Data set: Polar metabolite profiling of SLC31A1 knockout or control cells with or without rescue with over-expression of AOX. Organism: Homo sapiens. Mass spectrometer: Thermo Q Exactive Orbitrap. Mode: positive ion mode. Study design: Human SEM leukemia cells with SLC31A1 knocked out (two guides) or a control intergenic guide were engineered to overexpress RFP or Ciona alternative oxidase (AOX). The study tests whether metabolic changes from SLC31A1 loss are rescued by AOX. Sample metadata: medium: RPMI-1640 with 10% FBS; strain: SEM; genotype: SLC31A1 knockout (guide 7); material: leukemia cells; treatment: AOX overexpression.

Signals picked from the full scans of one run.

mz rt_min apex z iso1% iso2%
87.055 9.10 2.1e6 1 6 -
415.083 9.10 6.3e5 1 17 -
433.107 9.10 5.8e5 - - -
525.156 9.10 4.6e5 1 20 -
329.061 9.13 2.3e6 1 14 5
239.066 9.13 1.4e6 1 12 -
303.081 9.13 7.7e5 1 13 -
257.077 9.15 5.4e6 1 11 -
191.066 9.15 3.3e6 1 7 -
90.055 9.15 2.0e6 - - -
133.064 9.15 5.1e5 - - -
190.071 9.15 4.8e5 - - -
268.102 9.18 6.7e5 1 11 -
294.082 9.20 6.3e6 1 11 2
375.091 9.20 8.1e5 - - -
224.076 9.20 4.1e5 - - -
248.124 9.23 7.6e5 - - -
290.098 9.23 6.3e5 - - -
323.108 9.23 4.6e5 - - -
340.086 9.23 4.1e5 - - -
162.076 9.25 5.9e5 - - -
104.071 9.28 3.3e6 1 6 -
131.054 9.28 2.3e6 - - -
154.074 9.28 1.5e6 - - -
302.097 9.28 1.3e6 1 13 -
86.060 9.28 6.5e5 - - -
87.044 9.28 6.1e5 - - -
84.044 9.30 7.6e6 - - -
106.050 9.30 1.2e6 - - -
118.086 9.30 8.7e5 - - -
76.039 9.30 4.4e5 - - -
252.108 9.33 7.1e5 1 11 -
508.110 9.33 5.3e5 1 32 -
110.057 9.33 4.3e5 - - -
102.055 9.35 5.9e6 1 5 -
558.164 9.35 6.0e5 1 23 -
149.058 9.35 5.3e5 - - -
355.067 9.35 4.0e5 1 17 -
148.060 9.38 1.3e8 1 6 1
130.050 9.38 8.0e7 1 5 -
84.044 9.38 8.2e6 1 4 -
154.074 9.38 3.8e6 - - -
131.034 9.38 6.8e5 - - -
540.156 9.38 5.7e5 1 23 -
584.144 9.40 2.1e6 1 26 6
136.064 9.40 9.6e5 - - -
74.096 9.40 6.6e5 - - -
459.073 9.40 6.4e5 1 20 -
84.044 9.42 8.0e6 1 4 -
216.063 9.42 1.6e6 - - -
437.091 9.45 8.9e5 - - -
454.118 9.45 8.1e5 1 20 -
419.081 9.47 1.9e6 1 24 -
98.984 9.47 6.0e5 - - -
184.006 9.50 1.3e6 - - -
339.107 9.50 7.3e5 - - -
184.060 9.50 6.2e5 - - -
184.089 9.50 4.2e5 - - -
184.055 9.50 4.1e5 - - -
367.138 9.52 2.1e7 1 10 2
206.055 9.52 1.9e6 - - -
156.042 9.52 5.2e5 - - -
184.073 9.55 4.3e8 1 6 1
262.050 9.55 5.9e6 1 5 4
125.000 9.55 3.0e6 - - -
98.984 9.55 8.7e5 - - -
86.096 9.55 5.4e5 - - -
166.026 9.55 4.2e5 - - -
399.143 9.57 2.5e6 1 18 5
185.071 9.57 1.4e6 - - -
477.080 9.57 6.9e5 - - -
688.129 9.60 3.7e6 1 31 12
176.103 9.60 9.2e5 - - -
139.055 9.60 6.0e5 - - -
134.045 9.60 5.2e5 - - -
398.080 9.60 4.9e5 - - -
710.112 9.60 4.7e5 1 20 -
505.069 9.62 2.8e7 1 20 8
508.072 9.62 3.2e6 1 17 9
159.076 9.62 7.2e5 - - -
527.051 9.62 6.3e5 1 23 -
691.132 9.62 4.6e5 1 31 -
321.092 9.65 2.8e6 1 14 -
131.118 9.65 1.3e6 - - -
98.984 9.70 7.0e5 - - -
184.008 9.70 6.7e5 - - -
173.021 9.72 1.9e6 - - -
131.118 9.75 1.3e6 1 7 -
250.092 9.77 4.0e6 1 10 2
294.082 9.77 6.5e5 - - -
278.087 9.77 6.0e5 1 12 -
303.082 9.77 5.4e5 - - -
230.066 9.80 7.2e6 1 9 1
102.055 9.80 1.5e6 - - -
611.098 9.80 8.3e5 1 22 -
232.081 9.80 6.3e5 - - -
247.092 9.82 5.9e5 - - -
428.035 9.84 2.6e7 1 11 2
855.058 9.84 1.2e6 1 28 -
450.018 9.84 8.7e5 1 11 -
